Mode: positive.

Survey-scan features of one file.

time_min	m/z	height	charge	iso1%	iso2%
1.12	324.970	5.8e1	-	-	-
1.14	491.976	2.4e1	-	-	-
1.14	931.034	2.2e1	-	-	-
1.19	124.041	2.8e1	-	-	-
1.19	281.055	2.2e1	-	-	-
1.22	140.999	3.8e1	-	-	-
1.24	184.987	5.2e1	-	-	-
1.24	201.975	2.7e1	-	-	-
1.24	160.952	2.4e1	-	-	-
1.24	139.991	2.3e1	-	-	-
1.26	146.065	2.3e1	-	-	-
1.28	118.086	1.1e2	-	-	-
1.28	297.086	2.4e1	-	-	-
1.29	277.035	1.0e2	-	-	-
1.29	513.975	2.9e1	-	-	-
1.31	130.088	1.1e2	-	-	-
1.33	261.061	3.0e1	-	-	-
1.34	187.987	3.1e1	-	-	-
1.36	115.964	3.2e1	-	-	-
1.36	141.960	2.7e1	-	-	-
1.38	101.966	4.1e1	-	-	-
1.39	143.961	1.4e2	-	-	-
1.43	308.091	6.8e2	1	24	-
1.43	157.977	1.3e2	-	-	-
1.46	745.146	2.0e2	-	-	-
1.46	686.004	1.5e2	-	-	-
1.46	497.977	5.9e1	-	-	-
1.46	732.048	5.3e1	-	-	-
1.46	668.034	2.0e1	-	-	-
1.48	476.010	2.9e2	1	19	25
1.48	467.969	4.8e1	-	-	-
1.48	129.034	4.3e1	-	-	-
1.48	953.008	4.1e1	-	-	-
1.48	464.978	3.5e1	-	-	-
1.48	532.974	3.5e1	-	-	-
1.48	416.015	2.9e1	-	-	-
1.50	358.098	1.7e3	1	19	14
1.50	795.151	6.9e2	-	-	-
1.50	931.030	5.2e2	1	32	67
1.50	875.110	3.2e2	-	-	-
1.50	396.058	2.9e2	-	-	-
1.50	928.022	2.0e2	-	-	-
1.50	913.064	1.8e2	-	-	-
1.50	198.045	1.8e2	-	-	-
1.50	146.065	1.7e2	-	-	-
1.50	197.051	1.4e2	-	-	-
1.50	968.993	1.3e2	1	40	91
1.50	276.006	1.2e2	-	-	-
1.50	930.026	1.0e2	-	-	-
1.50	398.055	5.9e1	-	-	-
1.50	380.084	5.6e1	-	-	-
1.50	1365.093	5.0e1	-	-	-
1.50	711.993	2.6e1	-	-	-
1.51	493.978	4.5e2	1	23	54
1.51	438.056	1.3e2	-	-	-
1.51	411.015	8.9e1	1	22	-
1.51	178.039	6.2e1	-	-	-
1.51	491.974	5.8e1	-	-	-
1.51	951.034	5.3e1	-	-	-
1.51	251.970	4.6e1	-	-	-
1.51	469.970	2.6e1	-	-	-
1.51	466.969	2.5e1	-	-	-
1.53	145.052	2.3e1	-	-	-
1.56	502.119	4.6e1	-	-	-
1.56	186.985	2.5e1	-	-	-
1.56	100.509	2.2e1	-	-	-
1.58	141.963	3.1e1	-	-	-
1.60	130.050	1.9e2	1	8	-
1.60	231.977	6.5e1	-	-	-
1.62	301.984	7.7e1	-	-	-
1.62	263.017	3.2e1	-	-	-
1.62	366.093	2.7e1	-	-	-
1.63	215.962	1.2e2	-	-	-
1.63	277.036	5.6e1	-	-	-
1.65	254.992	2.8e2	-	-	-
1.65	256.981	2.1e2	-	-	-
1.65	228.968	6.4e1	-	-	-
1.67	213.967	2.3e2	-	-	-
1.67	326.967	8.4e1	-	-	-
1.68	139.990	2.9e1	-	-	-
1.73	143.961	2.0e2	-	-	-
1.73	145.956	9.1e1	-	-	-
1.75	101.966	6.0e1	-	-	-
1.75	140.997	5.7e1	-	-	-
1.75	142.992	3.2e1	-	-	-
1.77	184.987	7.7e1	-	-	-
1.77	141.961	5.2e1	-	-	-
1.77	270.097	4.9e1	-	-	-
1.79	137.968	2.1e1	-	-	-
1.80	182.965	2.3e1	-	-	-
1.82	424.108	6.4e1	-	-	-
1.82	158.963	4.6e1	-	-	-
1.84	424.104	5.3e1	-	-	-
1.87	307.078	4.1e2	2	29	-
1.87	308.083	1.0e2	-	-	-
1.87	171.994	5.4e1	-	-	-
1.89	484.128	4.3e1	-	-	-
1.89	297.084	2.4e1	-	-	-
1.90	140.953	3.2e1	-	-	-
1.90	114.963	2.6e1	-	-	-
1.94	132.102	2.1e2	-	-	-
1.96	121.064	2.3e2	-	-	-
1.97	507.993	3.4e2	-	-	-
1.97	210.063	1.9e2	-	-	-
1.97	192.054	1.1e2	-	-	-
1.99	372.113	2.2e2	-	-	-
1.99	160.081	9.7e1	-	-	-
1.99	428.035	6.2e1	-	-	-
2.09	137.966	2.4e1	-	-	-
2.11	142.992	3.1e1	-	-	-
2.13	154.967	2.8e1	-	-	-
2.21	140.997	5.5e1	-	-	-
2.24	182.963	2.6e1	-	-	-
2.26	138.979	3.2e1	-	-	-
2.30	139.989	3.9e1	-	-	-
2.31	140.955	3.5e1	-	-	-
2.33	142.997	2.2e1	-	-	-
2.35	122.008	3.1e1	-	-	-
2.35	132.011	2.6e1	-	-	-
2.36	129.037	1.2e2	-	-	-
2.36	131.012	8.3e1	-	-	-
2.36	101.043	8.0e1	-	-	-
2.36	168.046	5.0e1	-	-	-
2.36	148.063	3.9e1	-	-	-
2.38	226.071	3.2e2	-	-	-
2.38	146.064	2.7e2	-	-	-
2.47	113.964	2.6e1	-	-	-
2.48	142.990	3.1e1	-	-	-
2.50	138.978	3.5e1	-	-	-
2.50	297.087	2.1e1	-	-	-
2.53	166.086	3.5e2	-	-	-
2.53	240.051	3.2e2	-	-	-
2.53	120.081	1.8e2	-	-	-
2.64	142.991	2.7e1	-	-	-
2.64	182.963	2.0e1	-	-	-
2.69	141.960	3.6e1	-	-	-
2.72	184.987	6.2e1	-	-	-
2.72	125.967	2.9e1	-	-	-
2.74	140.996	6.0e1	-	-	-
2.74	133.974	2.6e1	-	-	-
2.75	140.954	3.6e1	-	-	-
2.91	138.979	4.7e1	-	-	-
2.91	154.969	3.5e1	-	-	-
2.94	101.012	2.6e1	-	-	-
2.99	145.954	8.1e1	-	-	-
3.01	298.099	1.0e2	-	-	-
3.04	485.121	4.0e2	1	19	19
3.04	160.080	1.5e2	-	-	-
3.06	182.966	2.0e1	-	-	-
3.09	140.993	5.3e1	-	-	-
3.09	133.979	2.8e1	-	-	-
3.11	141.962	3.6e1	-	-	-
3.13	138.983	4.2e1	-	-	-
3.15	158.962	6.2e1	-	-	-
3.18	188.071	2.3e2	-	-	-
3.20	145.956	7.3e1	-	-	-
3.21	125.968	2.1e1	-	-	-
3.23	140.996	5.9e1	-	-	-
3.32	158.964	7.7e1	-	-	-
3.35	234.100	3.3e2	1	14	12
3.37	550.040	7.1e2	-	-	-
3.37	552.036	4.4e2	-	-	-
3.37	470.083	1.3e2	-	-	-
3.37	468.083	2.6e1	-	-	-
3.38	504.988	4.2e2	-	-	-
3.38	202.126	3.6e2	-	-	-
3.38	207.060	3.4e2	-	-	-
3.38	369.115	2.4e2	-	-	-
3.38	145.049	2.1e1	-	-	-
3.40	130.066	3.7e2	-	-	-
3.44	138.979	4.4e1	-	-	-
3.47	141.961	3.1e1	-	-	-
3.47	125.965	2.5e1	-	-	-
3.54	757.223	2.6e2	-	-	-
3.54	133.978	3.4e1	-	-	-
3.54	108.962	2.1e1	-	-	-
3.55	277.167	7.8e1	-	-	-
3.55	145.955	6.6e1	-	-	-
3.57	111.019	3.7e1	-	-	-
3.57	142.993	2.7e1	-	-	-
3.57	112.015	2.1e1	-	-	-
3.59	140.951	3.9e1	-	-	-
3.59	114.965	2.6e1	-	-	-
3.62	141.960	3.6e1	-	-	-
3.62	154.971	3.2e1	-	-	-
3.66	186.985	3.2e1	-	-	-
3.67	125.966	2.6e1	-	-	-
3.67	130.967	2.3e1	-	-	-
3.72	741.229	2.3e3	-	-	-
3.72	794.138	5.4e1	-	-	-
3.72	137.967	3.2e1	-	-	-
3.74	1137.300	8.7e1	1	77	25
3.76	137.964	3.5e1	-	-	-
3.78	140.951	3.9e1	-	-	-
3.79	1343.372	2.2e2	1	73	33
3.79	111.018	4.5e1	-	-	-
3.79	866.131	2.7e1	-	-	-
3.79	142.994	2.0e1	-	-	-
3.81	386.121	8.1e1	-	-	-
3.81	176.971	6.3e1	-	-	-
3.83	207.066	2.2e2	-	-	-
3.88	330.032	1.4e2	-	-	-
3.91	160.077	4.2e2	-	-	-
3.91	535.000	2.7e2	-	-	-
3.95	207.067	1.3e2	-	-	-
3.95	440.044	2.6e1	-	-	-
3.96	611.161	1.4e2	-	-	-
3.96	1257.362	1.1e2	-	-	-
3.96	182.961	2.3e1	-	-	-
3.98	154.967	3.6e1	-	-	-
4.00	137.967	3.1e1	-	-	-
4.01	137.964	3.5e1	-	-	-
4.03	133.976	3.6e1	-	-	-
4.05	186.967	5.9e1	-	-	-
4.06	140.995	5.5e1	-	-	-
4.12	698.628	6.2e1	1	61	-
4.12	207.065	3.3e1	-	-	-
4.13	1343.364	1.4e3	1	63	30
4.13	700.633	8.2e1	2	99	-
4.13	1342.356	5.6e1	-	-	-
4.13	339.108	5.6e1	-	-	-
4.13	1347.385	4.4e1	-	-	-
4.13	1377.363	3.0e1	-	-	-
4.15	172.097	3.2e2	-	-	-
4.15	138.980	6.2e1	-	-	-
4.17	139.987	3.0e1	-	-	-
4.22	182.958	2.2e1	-	-	-
4.23	236.184	3.4e2	-	-	-
4.23	160.077	3.1e1	-	-	-
4.25	595.167	1.3e3	1	32	-
4.25	111.020	4.2e1	-	-	-
4.25	154.969	3.7e1	-	-	-
4.34	647.201	2.1e1	-	-	-
4.35	339.111	5.6e1	-	-	-
4.37	182.962	2.6e1	-	-	-
4.39	140.992	5.7e1	-	-	-
4.39	139.989	4.1e1	-	-	-
4.42	133.977	3.3e1	-	-	-
4.51	160.077	4.4e2	-	-	-
4.51	1181.312	1.3e2	-	-	-
4.51	130.065	4.8e1	-	-	-
4.52	142.994	2.3e1	-	-	-
4.54	140.953	4.3e1	-	-	-
4.59	579.172	3.3e3	-	-	-
4.59	433.114	1.0e3	-	-	-
4.59	581.182	3.0e2	-	-	-
4.59	531.065	5.6e1	-	-	-
4.59	632.084	5.4e1	-	-	-
4.59	719.152	4.8e1	-	-	-
4.59	674.106	3.8e1	-	-	-
4.66	111.018	4.3e1	-	-	-
4.66	1095.294	2.1e1	-	-	-
4.66	112.015	2.1e1	-	-	-
4.68	975.243	5.8e1	1	40	19
4.68	137.964	4.2e1	-	-	-
4.73	130.065	5.2e1	-	-	-
4.74	140.991	4.9e1	-	-	-
4.78	325.112	2.5e1	-	-	-
4.80	355.121	9.2e1	-	-	-
4.81	141.960	4.4e1	-	-	-
4.81	140.955	4.2e1	-	-	-
4.86	342.090	4.4e1	-	-	-
4.88	737.088	1.1e3	1	35	-
4.88	1079.176	6.8e2	1	46	28
4.88	647.128	6.1e2	1	31	11
4.88	340.079	4.6e2	-	-	-
4.88	208.073	4.5e2	-	-	-
4.88	394.044	3.4e2	-	-	-
4.88	1075.174	3.2e2	-	-	-
4.88	1419.257	2.5e2	-	-	-
4.88	735.089	2.5e2	-	-	-
4.88	353.018	2.3e2	-	-	-
4.88	740.085	2.1e2	-	-	-
4.88	175.039	2.0e2	-	-	-
4.88	323.074	1.8e2	-	-	-
4.88	339.074	1.7e2	-	-	-
4.88	225.077	1.3e2	-	-	-
4.88	396.040	1.2e2	-	-	-
4.88	679.155	1.1e2	-	-	-
4.88	233.973	8.7e1	-	-	-
4.88	436.026	7.5e1	-	-	-
4.88	1063.135	5.1e1	1	55	-
4.88	350.011	5.0e1	-	-	-
4.88	742.093	4.3e1	-	-	-
4.88	527.105	4.1e1	-	-	-
4.88	169.975	3.4e1	-	-	-
4.88	545.137	3.4e1	-	-	-
4.88	719.135	2.4e1	-	-	-
4.90	231.976	2.1e2	-	-	-
4.90	440.032	5.7e1	-	-	-
4.91	137.964	2.7e1	-	-	-
4.95	737.091	1.2e3	1	33	47
4.95	397.007	7.0e2	-	-	-
4.95	358.115	4.4e2	-	-	-
4.95	531.030	2.3e2	-	-	-
4.95	734.084	1.4e2	-	-	-
4.95	436.016	1.4e2	-	-	-
4.95	533.025	9.9e1	-	-	-
4.95	1205.050	3.1e1	-	-	-
4.97	399.004	3.3e2	-	-	-
4.97	730.085	8.6e1	-	-	-
4.98	178.036	4.2e2	1	9	-
4.98	1181.312	2.3e2	1	60	26
4.98	119.052	2.2e1	-	-	-
5.00	114.038	1.9e2	-	-	-
5.07	355.113	2.6e1	-	-	-
5.08	101.969	2.9e1	-	-	-
5.10	135.971	2.0e1	-	-	-
5.12	158.963	8.4e1	-	-	-
5.12	515.068	4.1e1	-	-	-
5.14	221.120	2.7e1	-	-	-
5.14	182.964	2.4e1	-	-	-
5.17	140.952	3.7e1	-	-	-
5.20	111.019	5.4e1	-	-	-
5.20	112.017	2.3e1	-	-	-
5.27	182.967	2.6e1	-	-	-
5.29	125.967	3.4e1	-	-	-
5.32	140.996	5.8e1	-	-	-
5.34	186.956	3.2e1	-	-	-
5.34	187.923	2.0e1	-	-	-
5.36	141.959	3.6e1	-	-	-
5.41	575.179	2.8e2	1	27	-
5.42	443.048	2.3e1	-	-	-
5.46	139.990	4.0e1	-	-	-
5.49	140.993	5.5e1	-	-	-
5.51	182.963	2.5e1	1	20	-
5.51	142.989	2.5e1	-	-	-
5.65	140.954	5.7e1	-	-	-
5.68	202.125	3.5e2	-	-	-
5.68	575.185	4.4e1	-	-	-
5.68	112.015	3.5e1	-	-	-
5.75	125.968	2.8e1	-	-	-
5.83	111.019	8.2e1	-	-	-
5.87	192.053	8.9e1	-	-	-
5.88	140.994	5.8e1	-	-	-
5.92	125.966	2.4e1	-	-	-
5.92	135.971	2.0e1	-	-	-
5.93	139.988	3.7e1	-	-	-
5.95	140.997	4.9e1	-	-	-
6.02	140.958	4.8e1	-	-	-
6.02	133.974	4.6e1	-	-	-
6.02	141.957	4.0e1	-	-	-
6.07	111.018	8.9e1	-	-	-
6.07	112.018	3.2e1	-	-	-
6.09	140.953	5.1e1	-	-	-
6.09	141.960	5.0e1	-	-	-
6.09	128.953	2.2e1	-	-	-
6.19	186.970	6.0e1	-	-	-
6.19	187.926	2.4e1	-	-	-
6.24	108.966	2.2e1	-	-	-
6.44	112.017	2.2e1	-	-	-
6.46	182.966	2.7e1	-	-	-
6.51	111.018	8.1e1	-	-	-
6.60	145.955	5.8e1	-	-	-
6.60	142.993	2.4e1	-	-	-
6.63	154.968	4.2e1	-	-	-
6.63	108.963	2.5e1	-	-	-
6.65	138.980	6.4e1	-	-	-
6.67	137.965	5.0e1	-	-	-
6.68	158.963	9.2e1	-	-	-
6.68	111.020	7.7e1	-	-	-
6.75	140.994	5.1e1	-	-	-
6.75	139.989	4.1e1	-	-	-
6.75	114.971	2.4e1	-	-	-
6.77	125.966	3.6e1	-	-	-
6.78	145.954	7.5e1	-	-	-
6.82	178.993	2.5e1	-	-	-
6.84	115.965	1.9e2	-	-	-
6.84	187.924	2.0e1	-	-	-
6.84	109.969	2.0e1	-	-	-
6.85	141.959	5.2e1	-	-	-
6.85	137.964	3.7e1	-	-	-
6.89	145.955	7.1e1	-	-	-
6.90	187.930	2.4e1	-	-	-
6.92	101.966	4.9e1	1	9	-
6.97	141.962	6.1e1	-	-	-
6.97	140.994	5.2e1	-	-	-
6.97	133.976	4.9e1	-	-	-
7.07	178.992	2.2e1	-	-	-
7.09	142.990	2.1e1	-	-	-
7.11	111.018	7.4e1	-	-	-
7.18	142.995	2.0e1	-	-	-
7.19	187.925	2.7e1	-	-	-
7.24	184.987	6.7e1	-	-	-
7.24	600.305	2.0e1	-	-	-
7.26	114.964	2.3e1	-	-	-
7.28	101.010	4.3e1	-	-	-
7.29	140.952	3.9e1	-	-	-
7.31	185.924	2.3e1	-	-	-
7.36	140.952	4.5e1	-	-	-
7.36	135.972	3.0e1	-	-	-
7.43	111.018	1.0e2	-	-	-
7.43	112.017	4.6e1	-	-	-
7.43	141.960	4.1e1	-	-	-
7.45	139.991	3.7e1	-	-	-
7.55	182.961	2.3e1	-	-	-
7.55	142.994	2.1e1	-	-	-
7.58	220.087	3.3e1	-	-	-
7.60	130.969	2.4e1	-	-	-
7.60	112.959	2.3e1	-	-	-
